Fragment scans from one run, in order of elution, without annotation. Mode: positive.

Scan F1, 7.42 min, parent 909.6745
m/e | height %
:-: | :-:
117.083 | 5.2
865.805 | 10.3
901.202 | 10.3
909.666 | 73.7
909.679 | 100.0

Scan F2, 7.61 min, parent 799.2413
m/e | height %
:-: | :-:
799.227 | 70.7
799.243 | 70.9
799.251 | 55.6
799.511 | 78.4
799.523 | 59.0
799.531 | 100.0
799.543 | 72.4
799.551 | 52.4
799.567 | 59.3
799.579 | 49.0

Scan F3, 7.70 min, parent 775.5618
m/e | height %
:-: | :-:
184.066 | 3.3
775.557 | 100.0
775.565 | 48.4

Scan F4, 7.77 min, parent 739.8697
m/e | height %
:-: | :-:
541.348 | 40.8
541.355 | 32.8
541.361 | 36.8
541.694 | 24.4
734.187 | 32.8
734.516 | 32.8
734.531 | 32.8
739.864 | 100.0
739.871 | 87.2
739.879 | 78.8

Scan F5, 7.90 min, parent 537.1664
m/e | height %
:-: | :-:
281.053 | 16.3
282.044 | 8.0
504.086 | 8.0
504.115 | 16.3
520.111 | 12.3
520.156 | 12.3
537.165 | 100.0

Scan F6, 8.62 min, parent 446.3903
m/e | height %
:-: | :-:
59.064 | 100.0
140.086 | 100.0
290.288 | 100.0
418.377 | 100.0
428.354 | 50.0
429.193 | 50.0
429.231 | 50.0
429.390 | 100.0

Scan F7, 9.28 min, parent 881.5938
m/e | height %
:-: | :-:
604.511 | 20.2
604.525 | 33.8
604.535 | 27.2
604.549 | 33.8
864.539 | 23.5
864.551 | 27.2
864.564 | 57.6
864.576 | 37.1
881.592 | 100.0
881.605 | 64.6

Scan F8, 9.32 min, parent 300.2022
m/e | height %
:-: | :-:
89.063 | 6.5
133.082 | 6.5
177.108 | 13.4
195.121 | 6.5
283.161 | 23.2
283.173 | 100.0
283.182 | 40.2
283.187 | 23.2
300.200 | 30.1
300.205 | 33.3

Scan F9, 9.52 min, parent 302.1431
m/e | height %
:-: | :-:
72.092 | 4.3
88.115 | 4.3
187.138 | 4.3
197.127 | 4.3
198.232 | 4.3
200.966 | 4.3
215.134 | 4.3
285.214 | 8.5
285.241 | 13.2
302.147 | 100.0

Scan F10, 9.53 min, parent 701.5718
m/e | height %
:-: | :-:
503.503 | 9.7
521.497 | 9.7
521.513 | 19.9
521.526 | 15.1
683.539 | 24.8
683.554 | 34.5
683.569 | 54.4
683.580 | 34.5
701.565 | 100.0
701.576 | 65.0

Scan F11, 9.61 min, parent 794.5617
m/e | height %
:-: | :-:
780.543 | 8.1
794.551 | 50.0
794.559 | 100.0
794.571 | 66.6

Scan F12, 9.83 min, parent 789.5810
m/e | height %
:-: | :-:
753.582 | 45.6
753.593 | 58.4
753.605 | 63.3
753.613 | 78.6
783.909 | 16.5
789.576 | 62.1
789.592 | 100.0

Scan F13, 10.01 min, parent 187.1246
m/e | height %
:-: | :-:
59.061 | 3.6
88.022 | 14.9
101.107 | 7.2
104.992 | 14.9
145.101 | 14.9
169.969 | 14.9
187.121 | 63.0
187.127 | 100.0

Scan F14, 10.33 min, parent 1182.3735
m/e | height %
:-: | :-:
1182.318 | 24.5
1182.328 | 39.9
1182.343 | 50.0
1182.357 | 70.2
1182.372 | 100.0
1182.411 | 29.3
1182.794 | 14.9
1182.819 | 19.7
1182.853 | 29.3
1182.872 | 29.3

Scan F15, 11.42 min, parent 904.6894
m/e | height %
:-: | :-:
887.767 | 39.9
887.788 | 34.3
904.682 | 70.8
904.690 | 100.0

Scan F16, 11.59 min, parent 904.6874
m/e | height %
:-: | :-:
846.600 | 15.0
887.750 | 19.8
887.776 | 19.8
904.686 | 65.2
904.694 | 100.0

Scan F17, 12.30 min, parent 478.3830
m/e | height %
:-: | :-:
88.107 | 10.3
88.110 | 73.7
88.113 | 68.6
88.117 | 31.4
297.228 | 10.3
371.106 | 10.3
478.379 | 94.8
478.389 | 100.0

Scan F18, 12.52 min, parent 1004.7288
m/e | height %
:-: | :-:
1004.682 | 24.8
1004.718 | 100.0
1004.727 | 73.4
1004.735 | 61.1
1004.753 | 35.7
1004.776 | 10.9
1004.803 | 8.7
1005.206 | 10.2
1005.219 | 15.4
1005.228 | 20.6

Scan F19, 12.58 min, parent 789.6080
m/e | height %
:-: | :-:
153.161 | 6.5
789.599 | 94.1
789.615 | 100.0

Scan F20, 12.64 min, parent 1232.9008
m/e | height %
:-: | :-:
982.212 | 12.1
1232.894 | 75.1
1232.904 | 75.8
1232.914 | 100.0

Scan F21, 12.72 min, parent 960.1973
m/e | height %
:-: | :-:
960.009 | 28.3
960.166 | 24.1
960.175 | 49.7
960.193 | 100.0
960.201 | 64.4
960.210 | 73.8
960.223 | 32.0
960.241 | 31.3
960.683 | 25.8
960.696 | 18.8

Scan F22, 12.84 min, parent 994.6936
m/e | height %
:-: | :-:
994.651 | 24.9
994.682 | 59.8
994.700 | 54.5
994.709 | 100.0
994.718 | 100.0
994.731 | 70.3
994.744 | 58.8
994.758 | 39.2
995.038 | 14.8
995.052 | 19.6

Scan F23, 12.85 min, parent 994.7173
m/e | height %
:-: | :-:
994.614 | 9.0
994.690 | 36.0
994.699 | 36.0
994.712 | 100.0
994.725 | 66.3
994.761 | 18.0
995.019 | 9.0
995.055 | 9.0
995.193 | 14.8
995.216 | 23.8

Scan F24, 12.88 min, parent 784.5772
m/e | height %
:-: | :-:
263.247 | 6.8
782.091 | 6.8
784.566 | 100.0
784.582 | 89.4

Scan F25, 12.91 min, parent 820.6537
m/e | height %
:-: | :-:
762.567 | 46.0
762.587 | 41.5
762.594 | 93.0
762.602 | 72.0
762.618 | 36.0
820.647 | 100.0
820.655 | 79.5
820.663 | 73.0

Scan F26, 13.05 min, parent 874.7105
m/e | height %
:-: | :-:
874.601 | 16.4
874.613 | 22.1
874.642 | 100.0
874.651 | 85.4
874.663 | 66.3
874.672 | 52.3
874.684 | 81.9
874.705 | 34.8
874.722 | 25.6
874.734 | 19.7

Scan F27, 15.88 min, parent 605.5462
m/e | height %
:-: | :-:
605.377 | 9.9
605.408 | 16.3
605.495 | 16.7
605.519 | 19.9
605.530 | 42.9
605.537 | 100.0
605.547 | 79.8
605.557 | 59.9
605.585 | 13.1
605.599 | 13.1

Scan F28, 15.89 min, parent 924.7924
m/e | height %
:-: | :-:
924.688 | 31.1
924.696 | 27.7
924.705 | 31.1
924.714 | 27.7
924.778 | 44.6
924.786 | 65.5
924.799 | 100.0
924.812 | 58.8
924.834 | 44.6
924.864 | 31.1

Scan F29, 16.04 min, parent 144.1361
m/e | height %
:-: | :-:
60.048 | 22.7
60.055 | 13.8
102.089 | 18.2
102.092 | 27.1
102.095 | 27.1
144.137 | 100.0

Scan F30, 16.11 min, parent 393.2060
m/e | height %
:-: | :-:
59.065 | 9.7
114.139 | 9.7
149.024 | 24.8
151.030 | 9.7
169.045 | 9.7
263.163 | 9.7
280.171 | 9.7
281.165 | 15.1
393.205 | 100.0

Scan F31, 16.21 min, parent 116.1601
m/e | height %
:-: | :-:
72.081 | 4.6
74.099 | 100.0

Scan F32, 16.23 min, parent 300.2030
m/e | height %
:-: | :-:
89.061 | 10.3
133.082 | 13.4
177.115 | 7.7
195.123 | 5.2
242.042 | 7.7
283.171 | 100.0
283.178 | 47.4
283.194 | 10.3
300.203 | 57.7
300.207 | 50.0

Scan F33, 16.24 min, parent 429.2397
m/e | height %
:-: | :-:
59.062 | 33.3
429.238 | 100.0

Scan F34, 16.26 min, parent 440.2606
m/e | height %
:-: | :-:
113.130 | 15.2
180.978 | 15.2
198.988 | 39.4
311.113 | 22.7
311.120 | 39.4
382.220 | 15.2
423.232 | 30.3
423.246 | 39.4
423.258 | 30.3
440.258 | 100.0

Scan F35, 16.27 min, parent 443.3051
m/e | height %
:-: | :-:
59.062 | 19.5
301.135 | 13.0
426.321 | 13.0
443.299 | 92.2
443.307 | 100.0

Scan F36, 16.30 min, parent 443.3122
m/e | height %
:-: | :-:
59.060 | 24.4
59.065 | 24.4
443.314 | 100.0

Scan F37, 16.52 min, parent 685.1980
m/e | height %
:-: | :-:
685.169 | 22.1
685.184 | 59.5
685.191 | 68.7
685.206 | 100.0
685.213 | 47.2
685.221 | 47.2
685.417 | 25.1
685.554 | 28.2
685.565 | 25.1
685.572 | 25.1

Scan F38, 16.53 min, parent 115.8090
m/e | height %
:-: | :-:
72.082 | 4.6
74.099 | 100.0

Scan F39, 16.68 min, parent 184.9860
m/e | height %
:-: | :-:
84.079 | 67.3
84.083 | 100.0
166.966 | 67.3
167.963 | 50.9
184.989 | 83.6

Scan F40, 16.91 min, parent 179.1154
m/e | height %
:-: | :-:
120.966 | 16.9
120.976 | 44.6
120.979 | 44.6
120.982 | 38.6
120.987 | 33.2
137.996 | 55.4
138.001 | 100.0
148.986 | 22.3
162.001 | 50.0
179.118 | 38.6

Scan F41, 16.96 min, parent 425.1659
m/e | height %
:-: | :-:
425.121 | 32.0
425.129 | 57.7
425.144 | 100.0
425.156 | 57.7
425.164 | 42.3
425.208 | 20.6
425.223 | 37.1
425.240 | 20.6
425.281 | 20.6
425.368 | 26.8

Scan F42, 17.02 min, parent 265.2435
m/e | height %
:-: | :-:
149.021 | 100.0
149.027 | 43.8
205.083 | 24.6
247.240 | 24.6
265.247 | 96.5

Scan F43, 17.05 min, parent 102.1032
m/e | height %
:-: | :-:
58.068 | 22.8
60.047 | 100.0
60.083 | 81.6
74.098 | 45.8

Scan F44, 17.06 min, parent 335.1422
m/e | height %
:-: | :-:
59.063 | 18.3
201.092 | 18.3
217.076 | 12.2
289.146 | 12.2
317.137 | 12.2
318.145 | 12.2
335.140 | 100.0
335.145 | 86.6

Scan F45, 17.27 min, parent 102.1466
m/e | height %
:-: | :-:
58.069 | 20.2
60.048 | 100.0
60.083 | 88.3
72.082 | 12.9
74.099 | 53.1
74.101 | 43.0

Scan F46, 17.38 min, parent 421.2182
m/e | height %
:-: | :-:
59.061 | 58.8
421.218 | 82.3
421.224 | 100.0

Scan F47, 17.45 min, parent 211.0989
m/e | height %
:-: | :-:
88.112 | 70.0
169.093 | 70.0
169.968 | 85.0
211.100 | 100.0

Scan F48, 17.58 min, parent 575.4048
m/e | height %
:-: | :-:
59.066 | 26.8
575.406 | 100.0

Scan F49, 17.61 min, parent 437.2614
m/e | height %
:-: | :-:
180.029 | 10.3
181.023 | 15.5
377.130 | 20.6
377.201 | 15.5
379.213 | 20.6
437.261 | 100.0

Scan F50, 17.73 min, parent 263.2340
m/e | height %
:-: | :-:
104.990 | 75.6
132.134 | 75.6
132.141 | 100.0

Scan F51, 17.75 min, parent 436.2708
m/e | height %
:-: | :-:
377.122 | 14.7
391.275 | 9.8
419.311 | 14.7
419.363 | 9.8
436.266 | 100.0

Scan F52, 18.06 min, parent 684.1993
m/e | height %
:-: | :-:
221.081 | 10.7
341.894 | 5.3
429.089 | 16.6
454.788 | 5.3
498.769 | 5.3
518.788 | 5.3
622.965 | 11.2
684.191 | 100.0
684.198 | 89.3
684.209 | 94.6

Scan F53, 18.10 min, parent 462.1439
m/e | height %
:-: | :-:
341.011 | 20.3
341.019 | 26.8
429.086 | 46.4
429.098 | 26.8
445.093 | 20.3
445.113 | 93.5
445.119 | 100.0
445.128 | 80.4
462.142 | 100.0

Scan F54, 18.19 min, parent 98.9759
m/e | height %
:-: | :-:
54.989 | 16.8
58.070 | 22.3
72.047 | 10.9
98.974 | 94.6
98.977 | 100.0

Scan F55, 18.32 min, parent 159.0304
m/e | height %
:-: | :-:
54.989 | 5.2
98.974 | 100.0
98.979 | 42.3
99.979 | 10.3

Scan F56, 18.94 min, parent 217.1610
m/e | height %
:-: | :-:
98.975 | 35.0
98.978 | 26.5
158.006 | 52.1
158.011 | 100.0
158.016 | 70.1
199.164 | 12.8

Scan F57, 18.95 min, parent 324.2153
m/e | height %
:-: | :-:
149.021 | 16.4
149.028 | 24.6
279.155 | 32.8
282.190 | 16.4
289.206 | 16.4
307.210 | 16.4
307.250 | 16.4
324.212 | 75.4
324.217 | 100.0

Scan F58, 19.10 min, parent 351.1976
m/e | height %
:-: | :-:
268.900 | 40.0
351.199 | 100.0

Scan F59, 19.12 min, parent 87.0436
m/e | height %
:-: | :-:
59.050 | 21.5
59.061 | 10.8
69.048 | 10.8
69.075 | 10.8
70.031 | 10.8
87.046 | 100.0

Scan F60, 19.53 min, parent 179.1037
m/e | height %
:-: | :-:
58.072 | 33.3
72.044 | 100.0
119.056 | 66.7
120.054 | 100.0
120.988 | 66.7

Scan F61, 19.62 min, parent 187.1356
m/e | height %
:-: | :-:
59.063 | 14.1
83.085 | 14.1
88.023 | 43.7
145.095 | 43.7
145.099 | 43.7
145.102 | 43.7
169.968 | 43.7
187.132 | 100.0

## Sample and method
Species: Homo sapiens
Preparation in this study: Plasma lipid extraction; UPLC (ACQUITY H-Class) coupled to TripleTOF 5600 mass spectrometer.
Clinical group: cervical cancer
Material: plasma
Project: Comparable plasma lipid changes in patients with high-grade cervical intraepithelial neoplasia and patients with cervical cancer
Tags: Cervical cancer, Lipid metabolism
Accession: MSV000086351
